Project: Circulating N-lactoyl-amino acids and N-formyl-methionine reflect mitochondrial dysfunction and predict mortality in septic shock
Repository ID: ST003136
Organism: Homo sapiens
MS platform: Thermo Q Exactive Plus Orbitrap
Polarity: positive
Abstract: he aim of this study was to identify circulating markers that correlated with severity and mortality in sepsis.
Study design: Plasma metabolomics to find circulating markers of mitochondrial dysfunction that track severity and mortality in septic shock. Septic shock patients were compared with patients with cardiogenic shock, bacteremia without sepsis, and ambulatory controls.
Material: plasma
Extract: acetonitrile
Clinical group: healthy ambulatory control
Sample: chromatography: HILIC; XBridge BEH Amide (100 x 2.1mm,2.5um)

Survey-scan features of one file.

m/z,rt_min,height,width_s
167.107,3.68,4.4e4,9
367.547,3.68,4.3e4,6
79.894,3.68,4.3e4,20
711.569,3.68,4.2e4,10
421.549,3.68,4.2e4,11
123.989,3.68,4.2e4,5
552.559,3.68,4.2e4,11
715.128,3.68,4.0e4,18
313.546,3.68,3.9e4,19
548.065,3.68,3.8e4,13
471.556,3.68,3.8e4,10
558.050,3.68,3.7e4,16
399.041,3.68,3.5e4,15
113.046,3.68,3.5e4,22
416.556,3.68,3.4e4,16
239.091,3.70,9.7e5,6
217.107,3.70,2.2e5,6
76.039,3.70,2.1e5,12
159.076,3.70,2.1e5,11
146.081,3.70,1.3e5,6
160.097,3.70,1.3e5,5
172.097,3.70,1.1e5,14
126.022,3.70,1.1e5,6
138.055,3.70,9.0e4,14
319.129,3.70,8.9e4,7
235.118,3.70,8.4e4,4
118.050,3.70,7.1e4,12
180.069,3.70,7.1e4,5
471.176,3.70,6.9e4,5
456.332,3.70,6.8e4,5
173.081,3.70,6.8e4,7
168.033,3.70,6.5e4,6
596.250,3.70,5.6e4,5
111.044,3.70,5.1e4,16
154.050,3.70,4.5e4,12
108.081,3.70,4.3e4,14
178.061,3.70,4.1e4,5
140.046,3.70,4.1e4,10
155.045,3.70,4.1e4,7
162.058,3.70,3.7e4,5
95.024,3.70,3.6e4,21
144.066,3.72,6.3e5,14
240.102,3.72,6.0e5,10
74.096,3.72,5.0e5,27
181.072,3.72,3.9e5,10
188.128,3.72,3.8e5,5
203.049,3.72,3.2e5,5
174.058,3.72,3.0e5,4
204.087,3.72,2.2e5,9
153.041,3.72,2.1e5,9
142.123,3.72,2.0e5,5
190.107,3.72,1.3e5,6
157.072,3.72,1.3e5,11
123.055,3.72,1.2e5,18
124.112,3.72,1.1e5,4
170.970,3.72,1.1e5,9
186.076,3.72,9.1e4,10
153.091,3.72,8.7e4,20
155.056,3.72,6.8e4,6
168.066,3.72,6.5e4,9
125.096,3.72,6.3e4,5
107.086,3.72,6.3e4,6
135.080,3.72,6.1e4,19
500.286,3.72,5.2e4,6
182.048,3.75,2.8e5,5
219.138,3.75,8.2e4,5
282.170,3.75,8.1e4,5
238.108,3.75,7.6e4,11
204.123,3.75,7.6e4,6
126.055,3.75,6.9e4,12
187.071,3.75,6.3e4,10
160.061,3.75,5.8e4,6
176.074,3.75,5.8e4,15
178.090,3.75,5.7e4,7
255.098,3.75,5.3e4,5
246.124,3.75,4.7e4,9
95.086,3.75,3.8e4,26
271.092,3.77,2.4e5,9
85.028,3.77,2.3e5,4
361.166,3.77,1.5e5,9
344.139,3.77,8.3e4,6
102.066,3.77,6.6e4,6
113.071,3.77,5.0e4,71
313.983,3.77,4.9e4,30
175.071,3.77,4.9e4,12
101.035,3.77,4.5e4,35
71.061,3.77,4.2e4,43
121.028,3.79,7.4e5,5
196.061,3.79,3.4e5,6
150.113,3.79,2.3e5,5
466.316,3.79,2.1e5,9
430.295,3.79,8.7e4,6
448.306,3.79,8.2e4,6
416.155,3.79,7.8e4,5
210.076,3.79,6.3e4,5
483.343,3.79,6.0e4,5
328.211,3.79,4.3e4,6
178.036,3.79,3.7e4,39
115.095,3.79,3.5e4,34
254.220,3.81,4.5e5,7
